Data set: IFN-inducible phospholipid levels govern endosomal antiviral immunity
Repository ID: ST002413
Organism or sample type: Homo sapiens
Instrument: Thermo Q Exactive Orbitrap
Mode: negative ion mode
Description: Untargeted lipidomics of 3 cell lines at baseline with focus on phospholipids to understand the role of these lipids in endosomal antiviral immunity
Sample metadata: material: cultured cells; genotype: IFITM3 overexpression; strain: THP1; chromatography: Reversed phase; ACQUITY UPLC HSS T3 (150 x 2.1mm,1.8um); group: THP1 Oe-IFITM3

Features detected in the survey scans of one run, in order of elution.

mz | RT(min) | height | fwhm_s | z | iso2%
878.5849 | 11.53 | 2.5e4 | 10 | - | -
369.1289 | 11.53 | 2.4e4 | 149 | - | -
1233.7895 | 11.53 | 2.1e4 | 10 | 1 | -
823.4895 | 11.53 | 2.1e4 | 17 | - | -
165.8369 | 11.53 | 1.5e4 | 25 | - | -
792.5434 | 11.53 | 1.5e4 | 7 | - | -
569.3391 | 11.56 | 8.2e4 | 101 | - | -
161.9132 | 11.56 | 4.3e4 | 103 | - | -
218.8768 | 11.56 | 4.1e4 | 95 | - | -
981.5730 | 11.56 | 2.2e4 | 8 | 1 | -
768.5203 | 11.56 | 2.0e4 | 6 | - | -
249.1538 | 11.56 | 1.5e4 | 14 | - | -
833.5223 | 11.56 | 1.3e4 | 10 | - | -
214.1896 | 11.56 | 1.2e4 | 13 | - | -
1023.5455 | 11.56 | 1.1e4 | 11 | - | -
945.5260 | 11.58 | 6.9e4 | 18 | - | -
987.4954 | 11.58 | 3.3e4 | 10 | - | -
1004.5087 | 11.58 | 2.9e4 | 8 | - | -
1037.5604 | 11.58 | 2.7e4 | 15 | 1 | -
1057.5235 | 11.58 | 2.3e4 | 17 | - | -
1199.7470 | 11.58 | 2.2e4 | 14 | 1 | -
985.5443 | 11.58 | 2.2e4 | 17 | - | -
988.5189 | 11.58 | 2.2e4 | 14 | - | -
842.5953 | 11.58 | 2.0e4 | 20 | - | -
520.3787 | 11.58 | 2.0e4 | 8 | - | -
643.4182 | 11.58 | 1.9e4 | 32 | - | -
906.5359 | 11.58 | 1.6e4 | 6 | - | -
249.8928 | 11.58 | 1.3e4 | 15 | - | -
402.1334 | 11.58 | 1.1e4 | 11 | - | -
498.1726 | 11.60 | 3.2e4 | 250 | - | -
859.6947 | 11.60 | 1.9e4 | 28 | - | -
163.8399 | 11.60 | 1.3e4 | 20 | - | -
1030.5064 | 11.60 | 1.2e4 | 7 | - | -
201.9408 | 11.60 | 1.2e4 | 20 | - | -
270.2166 | 11.60 | 1.2e4 | 13 | - | -
410.1635 | 11.63 | 6.9e4 | 171 | - | -
341.1970 | 11.63 | 4.8e4 | 160 | - | -
716.5270 | 11.63 | 3.7e4 | 11 | - | -
197.9066 | 11.63 | 2.0e4 | 74 | - | -
665.3585 | 11.63 | 1.8e4 | 137 | - | -
383.1450 | 11.63 | 1.6e4 | 28 | - | -
380.1609 | 11.63 | 1.6e4 | 74 | - | -
821.6422 | 11.63 | 1.4e4 | 22 | - | -
831.6001 | 11.63 | 1.2e4 | 6 | - | -
424.1793 | 11.65 | 5.7e4 | 164 | - | -
195.8553 | 11.65 | 3.7e4 | 135 | - | -
417.2122 | 11.65 | 3.3e4 | 224 | - | -
314.1692 | 11.65 | 1.6e4 | 70 | - | -
596.3746 | 11.65 | 1.6e4 | 66 | - | -
986.5568 | 11.65 | 1.3e4 | 8 | - | -
311.1510 | 11.65 | 1.1e4 | 27 | - | -
760.4953 | 11.67 | 9.7e4 | 15 | 1 | -
305.1804 | 11.67 | 7.2e4 | 7 | - | -
756.5210 | 11.67 | 4.5e4 | 22 | 1 | -
389.3441 | 11.67 | 3.0e4 | 7 | - | -
190.0985 | 11.67 | 1.9e4 | 35 | - | -
397.1498 | 11.67 | 1.8e4 | 28 | - | -
818.5960 | 11.67 | 1.8e4 | 45 | - | -
810.5321 | 11.67 | 1.8e4 | 11 | - | -
151.0871 | 11.67 | 1.7e4 | 24 | - | -
606.4506 | 11.67 | 1.6e4 | 7 | - | -
730.5778 | 11.67 | 1.5e4 | 28 | - | -
508.3776 | 11.67 | 1.3e4 | 14 | - | -
794.5618 | 11.70 | 1.9e4 | 7 | - | -
680.4084 | 11.70 | 1.6e4 | 56 | - | -
745.4869 | 11.72 | 8.6e4 | 17 | 1 | -
921.5274 | 11.72 | 7.9e4 | 11 | 1 | 43
325.3124 | 11.72 | 7.1e4 | 7 | - | -
1013.5608 | 11.72 | 3.5e4 | 11 | - | -
980.5105 | 11.72 | 3.5e4 | 11 | - | -
961.5450 | 11.72 | 3.0e4 | 13 | - | -
1033.5251 | 11.72 | 2.7e4 | 13 | - | -
964.5222 | 11.72 | 2.7e4 | 14 | - | -
584.3571 | 11.72 | 2.6e4 | 87 | - | -
864.5029 | 11.72 | 2.4e4 | 10 | - | -
718.3364 | 11.72 | 2.4e4 | 98 | - | -
483.1537 | 11.72 | 2.2e4 | 126 | - | -
1189.7627 | 11.72 | 2.2e4 | 10 | - | -
215.8942 | 11.72 | 1.9e4 | 7 | - | -
1006.5053 | 11.72 | 1.5e4 | 7 | - | -
736.3459 | 11.72 | 1.4e4 | 14 | - | -
295.1385 | 11.72 | 1.2e4 | 18 | - | -
1211.7529 | 11.74 | 5.6e4 | 6 | - | -
963.4954 | 11.74 | 4.8e4 | 11 | - | -
1213.7592 | 11.74 | 3.7e4 | 7 | - | -
806.5361 | 11.74 | 3.6e4 | 10 | - | -
323.1695 | 11.74 | 2.6e4 | 272 | - | -
778.3945 | 11.74 | 2.0e4 | 105 | 1 | -
829.5815 | 11.74 | 1.8e4 | 10 | - | -
795.5993 | 11.74 | 1.7e4 | 71 | - | -
989.5127 | 11.74 | 1.3e4 | 11 | - | -
703.4166 | 11.74 | 1.3e4 | 13 | - | -
835.5755 | 11.77 | 3.7e4 | 17 | 1 | -
299.1500 | 11.77 | 3.2e4 | 189 | - | -
755.4668 | 11.77 | 2.6e4 | 25 | - | -
189.8613 | 11.77 | 1.9e4 | 84 | - | -
561.3072 | 11.77 | 1.7e4 | 34 | - | -
219.8757 | 11.77 | 1.6e4 | 43 | - | -
353.2173 | 11.77 | 1.5e4 | 32 | - | -
782.5713 | 11.77 | 1.5e4 | 20 | - | -
191.8581 | 11.77 | 1.5e4 | 29 | - | -
643.3793 | 11.77 | 1.4e4 | 43 | - | -
482.3352 | 11.77 | 1.4e4 | 95 | - | -
757.4089 | 11.77 | 1.3e4 | 14 | - | -
216.8807 | 11.79 | 7.5e4 | 98 | - | -
583.3548 | 11.79 | 5.7e4 | 105 | - | -
150.0667 | 11.79 | 4.9e4 | 31 | - | -
197.8523 | 11.79 | 4.4e4 | 138 | - | -
786.5079 | 11.79 | 4.1e4 | 11 | 1 | -
640.5912 | 11.79 | 3.5e4 | 8 | - | -
706.5575 | 11.79 | 1.9e4 | 66 | - | -
616.3224 | 11.79 | 1.9e4 | 91 | - | -
761.3846 | 11.79 | 1.7e4 | 61 | - | -
619.4646 | 11.79 | 1.7e4 | 24 | - | -
283.2120 | 11.79 | 1.7e4 | 32 | - | -
393.2861 | 11.79 | 1.6e4 | 67 | - | -
825.6173 | 11.79 | 1.5e4 | 18 | - | -
816.5256 | 11.79 | 1.5e4 | 7 | - | -
822.5306 | 11.79 | 1.3e4 | 7 | - | -
497.1693 | 11.81 | 8.7e4 | 282 | - | -
493.3594 | 11.81 | 7.7e4 | 147 | - | -
843.5405 | 11.81 | 6.3e4 | 6 | - | -
860.5328 | 11.81 | 6.3e4 | 10 | - | -
974.5628 | 11.81 | 5.4e4 | 15 | 1 | -
971.5862 | 11.81 | 5.4e4 | 18 | 1 | -
857.5570 | 11.81 | 5.1e4 | 6 | - | -
509.3539 | 11.81 | 4.6e4 | 135 | - | -
657.5822 | 11.81 | 4.1e4 | 10 | 1 | -
762.4772 | 11.81 | 4.0e4 | 17 | 1 | -
559.3103 | 11.81 | 3.8e4 | 74 | - | -
570.3412 | 11.81 | 3.5e4 | 85 | - | -
1353.7566 | 11.81 | 2.5e4 | 13 | - | -
607.3664 | 11.81 | 2.5e4 | 81 | - | -
763.5807 | 11.81 | 2.4e4 | 76 | 1 | -
199.8499 | 11.81 | 2.4e4 | 133 | - | -
660.3696 | 11.81 | 2.2e4 | 123 | - | -
706.5071 | 11.81 | 2.1e4 | 8 | - | -
870.5928 | 11.81 | 2.1e4 | 41 | - | -
446.3585 | 11.81 | 1.9e4 | 57 | - | -
873.7089 | 11.81 | 1.8e4 | 63 | - | -
211.1342 | 11.81 | 1.5e4 | 32 | - | -
812.5501 | 11.84 | 7.2e4 | 31 | 1 | -
1288.7395 | 11.84 | 6.2e4 | 13 | 1 | -
957.5697 | 11.84 | 5.2e4 | 27 | 1 | -
899.6046 | 11.84 | 3.7e4 | 14 | 1 | -
1261.7254 | 11.84 | 3.3e4 | 14 | 1 | 64
555.2226 | 11.84 | 3.2e4 | 157 | - | -
351.3283 | 11.84 | 3.0e4 | 7 | - | -
830.5971 | 11.84 | 3.0e4 | 32 | - | -
857.6784 | 11.84 | 2.2e4 | 70 | - | -
773.5180 | 11.84 | 2.1e4 | 24 | - | -
759.5400 | 11.84 | 2.1e4 | 15 | - | -
535.3877 | 11.84 | 1.2e4 | 8 | - | -
815.5240 | 11.86 | 3.6e4 | 27 | - | -
337.1859 | 11.86 | 2.0e4 | 139 | - | -
791.5475 | 11.86 | 1.7e4 | 7 | - | -
249.1541 | 11.86 | 1.3e4 | 11 | - | -
325.3125 | 11.88 | 8.1e4 | 7 | - | -
710.4804 | 11.88 | 6.1e4 | 25 | 1 | -
874.5949 | 11.88 | 6.1e4 | 20 | - | -
201.9410 | 11.88 | 1.4e4 | 11 | - | -
792.5583 | 11.91 | 6.8e4 | 34 | - | -
453.3970 | 11.91 | 4.2e4 | 6 | - | -
178.0984 | 11.91 | 3.1e4 | 88 | - | -
269.1519 | 11.91 | 3.1e4 | 21 | - | -
752.5239 | 11.91 | 2.4e4 | 31 | - | -
804.5051 | 11.91 | 2.1e4 | 7 | - | -
794.5349 | 11.91 | 2.0e4 | 17 | 1 | -
801.5749 | 11.91 | 1.8e4 | 8 | - | -
220.8733 | 11.91 | 1.7e4 | 67 | - | -
760.6219 | 11.91 | 1.4e4 | 11 | - | -
191.8583 | 11.91 | 1.3e4 | 11 | - | -
739.4901 | 11.93 | 8.0e4 | 17 | 1 | -
786.5346 | 11.93 | 3.6e4 | 21 | - | -
832.6112 | 11.93 | 3.0e4 | 158 | - | -
692.5423 | 11.93 | 1.8e4 | 110 | - | -
397.1497 | 11.93 | 1.7e4 | 7 | - | -
712.4707 | 11.95 | 2.4e4 | 11 | - | -
1063.6953 | 11.98 | 3.7e4 | 7 | 1 | -
918.6113 | 11.98 | 3.4e4 | 10 | 1 | -
368.2429 | 11.98 | 1.6e4 | 49 | - | -
397.3338 | 11.98 | 1.5e4 | 10 | - | -
1264.8326 | 11.98 | 1.4e4 | 10 | - | -
409.2463 | 11.98 | 1.2e4 | 8 | - | -
1058.6453 | 12.00 | 1.0e5 | 8 | 1 | 54
903.5995 | 12.00 | 6.2e4 | 17 | 1 | -
1150.6767 | 12.00 | 5.1e4 | 8 | 1 | -
1164.6931 | 12.00 | 3.4e4 | 7 | - | -
283.1386 | 12.00 | 1.5e4 | 24 | - | -
198.9418 | 12.00 | 1.4e4 | 17 | - | -
856.6086 | 12.00 | 1.3e4 | 32 | - | -
744.5005 | 12.02 | 9.7e4 | 17 | 1 | -
830.5217 | 12.02 | 3.6e4 | 10 | - | -
735.5253 | 12.02 | 1.8e4 | 10 | - | -
619.4641 | 12.02 | 1.7e4 | 31 | - | -
685.5306 | 12.02 | 1.6e4 | 10 | - | -
778.5639 | 12.02 | 1.4e4 | 10 | - | -
159.9784 | 12.02 | 1.4e4 | 15 | - | -
367.3597 | 12.02 | 1.4e4 | 17 | - | -
1015.6837 | 12.02 | 1.4e4 | 10 | - | -
867.5540 | 12.05 | 5.9e4 | 27 | 1 | -
660.4640 | 12.05 | 5.4e4 | 18 | 1 | -
814.5196 | 12.05 | 4.5e4 | 11 | - | -
906.5525 | 12.05 | 3.4e4 | 14 | 1 | -
892.5366 | 12.05 | 2.4e4 | 14 | - | -
769.4816 | 12.05 | 1.7e4 | 13 | - | -
561.2250 | 12.05 | 1.4e4 | 14 | - | -
688.4916 | 12.07 | 2.4e4 | 24 | - | -
840.5368 | 12.07 | 2.4e4 | 42 | - | -
799.4914 | 12.09 | 5.5e4 | 8 | 1 | -
759.5041 | 12.09 | 5.3e4 | 13 | 1 | -
494.3610 | 12.09 | 2.8e4 | 144 | - | -
741.6774 | 12.09 | 1.8e4 | 13 | - | -
482.3352 | 12.09 | 1.5e4 | 32 | - | -
268.0694 | 12.09 | 1.3e4 | 11 | - | -
724.6851 | 12.09 | 1.3e4 | 8 | - | -
821.4734 | 12.12 | 5.9e4 | 8 | 1 | -
745.4844 | 12.12 | 5.7e4 | 14 | - | -
804.4811 | 12.12 | 4.4e4 | 7 | 1 | -
818.4994 | 12.12 | 3.7e4 | 8 | - | -
327.1919 | 12.12 | 3.4e4 | 130 | - | -
856.5372 | 12.12 | 2.9e4 | 46 | - | -
816.5054 | 12.12 | 2.4e4 | 17 | - | -
825.5075 | 12.14 | 6.3e4 | 11 | 1 | -
875.6058 | 12.14 | 6.0e4 | 20 | 1 | -
847.4884 | 12.14 | 5.6e4 | 11 | 1 | -
844.5138 | 12.14 | 4.2e4 | 11 | 1 | -
830.4975 | 12.14 | 4.2e4 | 11 | 1 | -
1249.8225 | 12.14 | 1.7e4 | 7 | - | -
777.5946 | 12.16 | 2.6e4 | 68 | - | -
564.4053 | 12.16 | 1.7e4 | 15 | - | -
988.6238 | 12.19 | 7.9e4 | 6 | - | -
754.5438 | 12.19 | 1.8e4 | 34 | 1 | -
857.5364 | 12.19 | 1.5e4 | 7 | - | -
715.5099 | 12.19 | 1.4e4 | 17 | - | -
742.5422 | 12.21 | 6.2e4 | 48 | 1 | -
268.1928 | 12.21 | 1.5e4 | 40 | - | -
169.0867 | 12.21 | 1.2e4 | 14 | - | -
892.6037 | 12.23 | 9.1e4 | 17 | - | -
639.4871 | 12.23 | 3.3e4 | 14 | - | -
265.0122 | 12.23 | 1.5e4 | 31 | - | -
201.9063 | 12.23 | 1.4e4 | 20 | - | -
465.1291 | 12.23 | 1.2e4 | 10 | - | -
796.5523 | 12.26 | 7.2e4 | 11 | 1 | -
790.5187 | 12.26 | 4.3e4 | 20 | - | -
716.5277 | 12.26 | 2.8e4 | 10 | - | -
752.5484 | 12.26 | 2.0e4 | 13 | - | -
692.4690 | 12.26 | 1.8e4 | 8 | - | -
884.6067 | 12.26 | 1.8e4 | 7 | - | -
383.1452 | 12.26 | 1.3e4 | 18 | - | -
732.4972 | 12.28 | 5.3e4 | 15 | 1 | -
1071.6915 | 12.28 | 2.8e4 | 7 | - | -
309.1756 | 12.28 | 1.9e4 | 148 | - | -
1085.7112 | 12.28 | 1.8e4 | 7 | - | -
397.1496 | 12.28 | 1.4e4 | 17 | - | -
236.0969 | 12.28 | 1.3e4 | 14 | - | -
794.5731 | 12.30 | 6.9e4 | 17 | 1 | -
499.3817 | 12.30 | 4.9e4 | 6 | - | -
206.0073 | 12.30 | 1.6e4 | 17 | - | -
508.3772 | 12.30 | 1.4e4 | 36 | - | -
776.4916 | 12.30 | 1.3e4 | 7 | - | -
979.6809 | 12.30 | 1.1e4 | 11 | - | -
790.5485 | 12.33 | 7.8e4 | 8 | - | -
882.5501 | 12.33 | 5.5e4 | 27 | - | -
481.3325 | 12.33 | 4.4e4 | 170 | - | -
654.5820 | 12.33 | 3.7e4 | 11 | - | -
637.5918 | 12.33 | 2.3e4 | 11 | - | -
902.5171 | 12.33 | 2.0e4 | 13 | - | -
563.4011 | 12.33 | 1.6e4 | 27 | - | -
764.5830 | 12.33 | 1.5e4 | 18 | - | -
313.1657 | 12.35 | 7.4e4 | 295 | - | -
816.5349 | 12.35 | 3.4e4 | 28 | - | -
751.5439 | 12.35 | 2.7e4 | 18 | - | -
780.4844 | 12.35 | 1.8e4 | 11 | - | -
243.9537 | 12.35 | 1.7e4 | 74 | - | -
921.7156 | 12.35 | 1.7e4 | 59 | - | -
596.3745 | 12.35 | 1.7e4 | 33 | - | -
794.5010 | 12.35 | 1.6e4 | 8 | - | -
606.4506 | 12.35 | 1.6e4 | 21 | - | -
782.5704 | 12.35 | 1.6e4 | 24 | - | -
770.5385 | 12.35 | 1.6e4 | 27 | - | -
283.2120 | 12.35 | 1.4e4 | 32 | - | -
154.9468 | 12.35 | 1.2e4 | 8 | - | -
868.5331 | 12.37 | 3.4e4 | 21 | 1 | -
806.4998 | 12.37 | 2.8e4 | 10 | - | -
797.4760 | 12.37 | 2.6e4 | 13 | - | -
483.3292 | 12.37 | 1.9e4 | 126 | - | -
775.4930 | 12.37 | 1.7e4 | 14 | - | -
189.0168 | 12.37 | 1.5e4 | 32 | - | -
402.1328 | 12.37 | 1.4e4 | 22 | - | -
328.1850 | 12.37 | 1.4e4 | 13 | - | -
736.5189 | 12.40 | 1.0e5 | 15 | 1 | -
391.3598 | 12.40 | 5.3e4 | 11 | - | -
668.4691 | 12.40 | 4.1e4 | 11 | 1 | -
706.5088 | 12.40 | 2.9e4 | 26 | - | -
753.5063 | 12.40 | 2.7e4 | 25 | - | -
682.4853 | 12.40 | 2.2e4 | 20 | - | -
404.1060 | 12.40 | 1.6e4 | 38 | - | -
851.5221 | 12.42 | 2.3e4 | 15 | - | -
190.0985 | 12.42 | 1.7e4 | 7 | - | -
222.9565 | 12.42 | 1.3e4 | 34 | - | -
365.1417 | 12.44 | 2.5e4 | 233 | - | -
808.5527 | 12.47 | 1.0e5 | 18 | 1 | -
922.6510 | 12.47 | 5.7e4 | 6 | - | -
894.5495 | 12.47 | 3.3e4 | 31 | - | -
1365.9806 | 12.47 | 1.6e4 | 14 | - | -
824.4943 | 12.47 | 1.4e4 | 10 | - | -
844.6540 | 12.47 | 1.3e4 | 8 | - | -
822.5694 | 12.49 | 6.4e4 | 25 | - | -
908.6352 | 12.49 | 5.4e4 | 7 | - | -
779.5220 | 12.49 | 4.6e4 | 25 | 1 | -
653.5025 | 12.49 | 3.5e4 | 8 | - | -
883.5495 | 12.49 | 2.5e4 | 53 | - | -
821.6450 | 12.49 | 2.1e4 | 61 | - | -
1299.7831 | 12.49 | 2.0e4 | 8 | - | -
154.0504 | 12.49 | 1.4e4 | 117 | - | -
169.0866 | 12.49 | 1.4e4 | 12 | - | -
732.5242 | 12.51 | 4.8e4 | 22 | 1 | -
890.4567 | 12.51 | 4.5e4 | 17 | - | -
831.6619 | 12.51 | 2.4e4 | 61 | - | -
1313.7993 | 12.51 | 2.3e4 | 17 | - | -
408.1918 | 12.51 | 1.8e4 | 116 | - | -
856.4755 | 12.54 | 3.4e4 | 11 | 1 | -
883.4485 | 12.54 | 3.1e4 | 11 | 1 | -
1476.0493 | 12.54 | 2.7e4 | 7 | 1 | -
701.4954 | 12.54 | 2.6e4 | 26 | - | -
674.4787 | 12.54 | 2.5e4 | 19 | - | -
884.5032 | 12.54 | 2.0e4 | 8 | - | -
202.9397 | 12.54 | 2.0e4 | 92 | - | -
697.3867 | 12.54 | 1.7e4 | 80 | - | -
395.2675 | 12.54 | 1.7e4 | 54 | - | -
1254.7826 | 12.54 | 1.6e4 | 7 | - | -
164.8950 | 12.54 | 1.3e4 | 13 | - | -
820.4256 | 12.56 | 1.0e5 | 10 | 1 | -
554.4808 | 12.56 | 7.2e4 | 6 | - | -
870.4925 | 12.56 | 6.6e4 | 11 | 1 | -
804.4634 | 12.56 | 5.9e4 | 12 | - | -
721.4538 | 12.56 | 5.5e4 | 61 | - | -
644.4685 | 12.56 | 5.5e4 | 14 | 1 | -
1032.6787 | 12.56 | 4.7e4 | 10 | 1 | -
1463.9831 | 12.56 | 4.3e4 | 7 | 1 | 54
818.4767 | 12.56 | 4.2e4 | 10 | 1 | -
858.5436 | 12.56 | 4.1e4 | 8 | 1 | -
724.5129 | 12.56 | 3.8e4 | 11 | - | -
1468.0244 | 12.56 | 3.6e4 | 10 | 1 | -
823.5732 | 12.56 | 3.4e4 | 25 | - | -
896.4653 | 12.56 | 2.9e4 | 12 | - | -
180.1265 | 12.56 | 2.7e4 | 10 | - | -
897.4646 | 12.56 | 2.7e4 | 8 | - | -
887.4795 | 12.56 | 2.6e4 | 10 | - | -
882.5866 | 12.56 | 2.4e4 | 24 | - | -
810.5165 | 12.56 | 2.2e4 | 23 | - | -
1052.7745 | 12.56 | 2.1e4 | 10 | - | -
846.4436 | 12.56 | 1.7e4 | 22 | - | -
882.4503 | 12.56 | 1.7e4 | 10 | - | -
194.9058 | 12.56 | 1.6e4 | 8 | - | -
757.4100 | 12.56 | 1.6e4 | 26 | - | -
249.1538 | 12.56 | 1.2e4 | 12 | - | -
844.5592 | 12.58 | 6.4e4 | 31 | 1 | -
1046.6937 | 12.58 | 4.0e4 | 11 | 1 | -
821.4540 | 12.58 | 3.6e4 | 12 | - | -
727.5150 | 12.58 | 3.2e4 | 25 | - | -
1060.7093 | 12.58 | 2.4e4 | 11 | 1 | -
1054.6591 | 12.58 | 2.1e4 | 8 | - | -
895.6585 | 12.58 | 2.0e4 | 43 | - | -
580.4969 | 12.61 | 6.8e4 | 6 | - | -
831.5560 | 12.61 | 2.2e4 | 8 | - | -
201.9409 | 12.61 | 1.9e4 | 53 | - | -
206.9446 | 12.61 | 1.8e4 | 55 | - | -
781.4583 | 12.61 | 1.8e4 | 7 | - | -
283.1385 | 12.61 | 1.3e4 | 21 | - | -
758.5377 | 12.63 | 5.9e4 | 25 | 1 | -
908.5676 | 12.63 | 4.1e4 | 33 | 1 | -
705.5557 | 12.63 | 3.5e4 | 160 | 1 | -
893.6138 | 12.63 | 3.1e4 | 28 | - | -
873.4646 | 12.63 | 1.8e4 | 12 | - | -
830.5224 | 12.63 | 1.8e4 | 26 | - | -
670.4851 | 12.65 | 7.9e4 | 23 | 1 | -
869.5708 | 12.65 | 7.6e4 | 25 | 1 | -
832.5117 | 12.65 | 3.4e4 | 11 | 1 | -
772.5549 | 12.65 | 2.5e4 | 21 | - | -
481.4282 | 12.65 | 2.1e4 | 6 | - | -
171.0198 | 12.65 | 1.7e4 | 266 | - | -
393.2976 | 12.65 | 1.7e4 | 32 | - | -
850.5101 | 12.65 | 1.7e4 | 6 | - | -
215.0517 | 12.65 | 1.5e4 | 33 | - | -
519.1513 | 12.65 | 1.5e4 | 10 | - | -
153.1028 | 12.68 | 4.3e4 | 102 | - | -
934.5834 | 12.68 | 3.4e4 | 28 | - | -
801.5085 | 12.68 | 2.7e4 | 31 | - | -
820.5131 | 12.68 | 2.6e4 | 12 | - | -
939.6350 | 12.68 | 2.5e4 | 33 | 1 | -
190.0985 | 12.68 | 2.1e4 | 12 | - | -
877.6213 | 12.68 | 2.0e4 | 22 | - | -
895.5519 | 12.68 | 2.0e4 | 31 | - | -
255.1359 | 12.68 | 1.8e4 | 11 | - | -
216.8806 | 12.68 | 1.6e4 | 8 | - | -
176.0826 | 12.68 | 1.4e4 | 11 | - | -
823.4902 | 12.70 | 3.9e4 | 10 | 1 | -
164.0825 | 12.70 | 2.6e4 | 49 | - | -
